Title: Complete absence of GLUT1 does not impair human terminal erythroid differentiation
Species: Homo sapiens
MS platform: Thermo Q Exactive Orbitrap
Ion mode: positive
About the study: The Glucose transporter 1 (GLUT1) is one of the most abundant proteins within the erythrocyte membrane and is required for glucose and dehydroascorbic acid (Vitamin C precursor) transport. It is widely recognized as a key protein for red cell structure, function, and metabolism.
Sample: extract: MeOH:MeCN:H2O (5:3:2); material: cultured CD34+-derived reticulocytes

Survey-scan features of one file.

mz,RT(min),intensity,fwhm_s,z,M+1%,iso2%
858.5805,3.13,1.4e4,8,1,52,-
597.4116,3.13,1.3e4,3,-,-,-
824.6479,3.13,1.2e4,7,1,62,-
833.6483,3.13,1.2e4,6,-,-,-
856.5772,3.13,1.1e4,6,-,-,-
825.4803,3.13,9.8e3,8,1,67,-
433.2977,3.13,9.4e3,17,-,-,-
823.6377,3.13,9.2e3,7,-,-,-
175.1478,3.13,8.3e3,2,-,-,-
762.5961,3.13,8.3e3,5,-,-,-
744.5873,3.13,8.0e3,8,-,-,-
855.7393,3.13,6.2e3,6,-,-,-
270.2785,3.13,9.9e4,3,1,18,-
641.4775,3.13,5.0e4,8,1,48,21
670.6094,3.13,4.2e4,7,1,45,-
794.5281,3.13,1.9e4,7,1,51,-
766.5713,3.13,1.9e4,6,-,-,-
881.7551,3.13,1.7e4,7,1,62,-
778.5335,3.13,1.7e4,6,-,-,-
796.5443,3.13,1.6e4,7,-,-,-
792.5864,3.13,1.6e4,5,1,50,-
647.5568,3.13,9.0e3,5,-,-,-
161.1323,3.13,8.9e3,5,-,-,-
755.5736,3.13,8.5e3,5,-,-,-
728.5579,3.13,7.5e3,5,-,-,-
818.5649,3.13,7.5e3,6,-,-,-
118.0653,3.13,7.3e3,32,-,-,-
441.3331,3.14,6.3e4,4,1,30,-
586.5159,3.14,5.6e4,5,1,42,-
907.7706,3.14,3.0e4,8,1,73,-
819.6046,3.14,2.2e4,5,-,-,-
737.5679,3.14,9.2e3,4,-,-,-
615.4952,3.14,8.4e3,5,-,-,-
810.5237,3.14,7.7e3,6,-,-,-
381.3288,3.14,7.0e3,9,-,-,-
150.0898,3.14,6.9e3,4,-,-,-
515.3913,3.15,1.7e4,2,-,-,-
298.3099,3.16,9.0e4,3,-,-,-
471.3649,3.17,1.9e4,2,-,-,-
466.4094,3.17,1.4e4,2,-,-,-
625.4910,3.17,7.9e3,6,-,-,-
564.5345,3.17,6.7e3,6,-,-,-
381.2968,3.18,1.4e5,3,1,22,-
603.5092,3.18,1.7e4,7,1,45,-
427.3387,3.18,1.7e4,2,-,-,-
422.3830,3.18,1.3e4,3,-,-,-
256.2631,3.19,1.3e5,3,1,16,-
702.2122,3.19,6.3e3,4,-,-,-
480.1563,3.20,6.4e3,6,-,-,-
464.1306,3.20,5.9e3,6,-,-,-
116.1436,3.20,2.6e4,18,-,-,-
383.3126,3.20,2.0e4,2,-,-,-
378.3574,3.20,1.4e4,2,-,-,-
79.0424,3.20,8.3e3,5,-,-,-
130.0863,3.20,5.9e3,7,-,-,-
234.0968,3.21,3.2e4,101,-,-,-
371.1620,3.21,2.3e4,14,-,-,-
200.9954,3.21,7.6e3,12,-,-,-
170.1537,3.21,7.6e3,30,-,-,-
243.1352,3.21,6.5e3,7,-,-,-
357.1464,3.21,6.1e3,4,-,-,-
128.1071,3.21,5.7e3,4,-,-,-
666.6021,3.21,5.1e3,4,-,-,-
284.2943,3.22,9.7e4,5,1,20,-
383.3301,3.22,2.7e4,7,1,39,-
955.5886,3.22,1.3e4,4,-,-,-
339.2866,3.22,9.7e3,2,-,-,-
274.2735,3.22,6.1e3,9,-,-,-
193.1310,3.22,4.6e3,6,-,-,-
471.8377,3.26,9.3e3,2,-,-,-
492.4765,3.26,1.0e4,4,-,-,-
142.1105,3.26,7.7e3,33,-,-,-
532.4692,3.27,2.6e4,4,-,-,-
794.5050,3.27,1.6e4,33,1,49,-
461.3708,3.27,1.3e4,8,-,-,-
421.3780,3.27,1.1e4,7,-,-,-
810.4945,3.27,1.0e4,12,-,-,-
482.3234,3.27,7.0e3,7,-,-,-
151.0977,3.28,6.9e4,13,-,-,-
155.1289,3.28,6.3e4,13,-,-,-
167.1289,3.28,5.0e4,13,-,-,-
776.2307,3.28,4.8e4,3,1,72,51
114.1028,3.28,3.7e4,10,-,-,-
310.3098,3.28,3.5e4,3,-,-,-
84.0814,3.28,2.0e4,31,-,-,-
510.4873,3.28,2.0e4,4,-,-,-
112.0953,3.28,1.9e4,13,-,-,-
180.1241,3.28,1.8e4,15,-,-,-
804.2624,3.28,1.8e4,3,1,80,47
781.1864,3.28,1.5e4,3,1,61,62
166.1337,3.28,1.5e4,12,-,-,-
196.1554,3.28,1.4e4,11,-,-,-
127.1230,3.28,1.3e4,11,-,-,-
190.1084,3.28,1.2e4,28,-,-,-
204.1235,3.28,1.2e4,33,-,-,-
73.0768,3.28,1.1e4,20,-,-,-
114.0664,3.28,1.1e4,18,-,-,-
100.0873,3.28,1.1e4,22,-,-,-
166.1166,3.28,1.0e4,25,-,-,-
154.1166,3.28,9.2e3,13,-,-,-
413.3227,3.28,8.4e3,17,-,-,-
164.0817,3.28,7.7e3,20,-,-,-
111.0749,3.28,7.7e3,27,-,-,-
301.1404,3.28,7.3e3,15,-,-,-
671.6130,3.28,6.7e3,5,-,-,-
281.1645,3.28,6.1e3,8,-,-,-
159.9691,3.28,5.8e3,9,-,-,-
117.1388,3.28,5.6e3,5,-,-,-
87.0923,3.29,2.3e5,11,-,-,-
98.0717,3.29,1.4e5,19,-,-,-
70.0659,3.29,8.4e4,11,-,-,-
138.1024,3.29,7.7e4,13,-,-,-
99.0921,3.29,7.7e4,14,-,-,-
138.0660,3.29,6.2e4,28,-,-,-
140.1180,3.29,5.3e4,11,-,-,-
194.1398,3.29,3.2e4,13,-,-,-
141.0850,3.29,3.1e4,29,-,-,-
101.1077,3.29,3.1e4,3,-,-,-
169.1445,3.29,2.5e4,13,-,-,-
127.0866,3.29,2.1e4,31,-,-,-
79.0298,3.29,2.1e4,4,-,-,-
181.1445,3.29,1.8e4,11,-,-,-
142.1337,3.29,1.6e4,9,-,-,-
147.0663,3.29,1.6e4,18,-,-,-
113.0905,3.29,1.4e4,19,-,-,-
354.3180,3.29,1.3e4,32,-,-,-
164.1181,3.29,1.3e4,28,-,-,-
153.0769,3.29,1.2e4,96,-,-,-
150.0898,3.29,1.1e4,21,-,-,-
648.6275,3.29,1.0e4,29,-,-,-
191.1285,3.29,9.4e3,32,-,-,-
130.1338,3.29,9.2e3,10,-,-,-
797.5229,3.29,8.7e3,20,-,-,-
131.0815,3.29,8.7e3,6,-,-,-
148.9351,3.29,7.7e3,14,-,-,-
257.1674,3.29,6.5e3,24,-,-,-
195.0874,3.29,6.5e3,8,-,-,-
121.0636,3.30,4.1e4,29,-,-,-
135.0664,3.30,2.7e4,21,-,-,-
218.1033,3.30,1.3e4,21,-,-,-
176.1055,3.30,1.3e4,27,-,-,-
117.1024,3.30,8.7e3,33,-,-,-
115.5739,3.30,8.5e3,26,-,-,-
133.0632,3.30,8.0e3,9,-,-,-
133.0508,3.30,6.9e3,25,-,-,-
169.1082,3.30,5.8e3,6,-,-,-
197.1030,3.31,2.5e4,27,-,-,-
139.0500,3.31,1.1e4,36,-,-,-
193.1446,3.31,9.3e3,13,-,-,-
848.5364,3.31,8.3e3,6,-,-,-
220.1190,3.31,7.6e3,9,-,-,-
144.1018,3.31,6.7e3,14,-,-,-
195.1604,3.31,6.7e3,6,-,-,-
385.2917,3.31,6.2e3,7,-,-,-
367.3353,3.32,1.7e4,5,-,-,-
595.4323,3.32,1.2e4,3,-,-,-
267.1851,3.32,1.0e4,67,-,-,-
181.1081,3.32,8.1e3,9,-,-,-
801.5551,3.32,7.0e3,12,-,-,-
424.3622,3.32,6.2e3,4,-,-,-
773.6227,3.32,6.0e3,7,-,-,-
160.0741,3.33,3.3e4,14,-,-,-
150.0660,3.33,1.4e4,28,-,-,-
174.0898,3.33,1.3e4,27,-,-,-
191.0924,3.33,1.0e4,27,-,-,-
171.0992,3.33,8.0e3,3,-,-,-
146.0711,3.33,7.6e3,8,-,-,-
130.0498,3.33,7.3e3,10,-,-,-
112.0760,3.33,7.0e3,7,-,-,-
163.0976,3.34,2.2e5,28,-,-,-
122.0714,3.34,2.1e5,13,1,7,-
153.1133,3.34,1.2e5,13,-,-,-
95.0609,3.34,1.1e5,18,-,-,-
137.0820,3.34,8.1e4,26,-,-,-
109.0763,3.34,7.4e4,23,-,-,-
120.0558,3.34,6.2e4,26,-,-,-
135.0790,3.34,5.0e4,11,-,-,-
152.0817,3.34,4.5e4,28,-,-,-
125.1074,3.34,3.8e4,13,-,-,-
88.0763,3.34,3.6e4,97,-,-,-
134.0711,3.34,3.6e4,11,-,-,-
108.0559,3.34,3.5e4,20,-,-,-
175.0978,3.34,3.1e4,11,-,-,-
154.0973,3.34,2.6e4,12,-,-,-
192.1240,3.34,2.5e4,13,-,-,-
200.0929,3.34,2.0e4,11,-,-,-
176.0919,3.34,1.4e4,39,-,-,-
208.1554,3.34,1.4e4,21,-,-,-
137.1072,3.34,1.0e4,34,-,-,-
156.0766,3.34,1.0e4,33,-,-,-
142.0610,3.34,1.0e4,29,-,-,-
173.0821,3.34,9.8e3,11,-,-,-
206.1032,3.34,7.6e3,8,-,-,-
132.0556,3.34,7.2e3,12,-,-,-
749.5294,3.34,6.9e3,10,-,-,-
220.1554,3.34,6.6e3,8,-,-,-
140.0453,3.34,6.1e3,6,-,-,-
99.0750,3.34,6.0e3,4,-,-,-
97.0765,3.35,1.6e5,18,-,-,-
128.1182,3.35,1.3e5,13,-,-,-
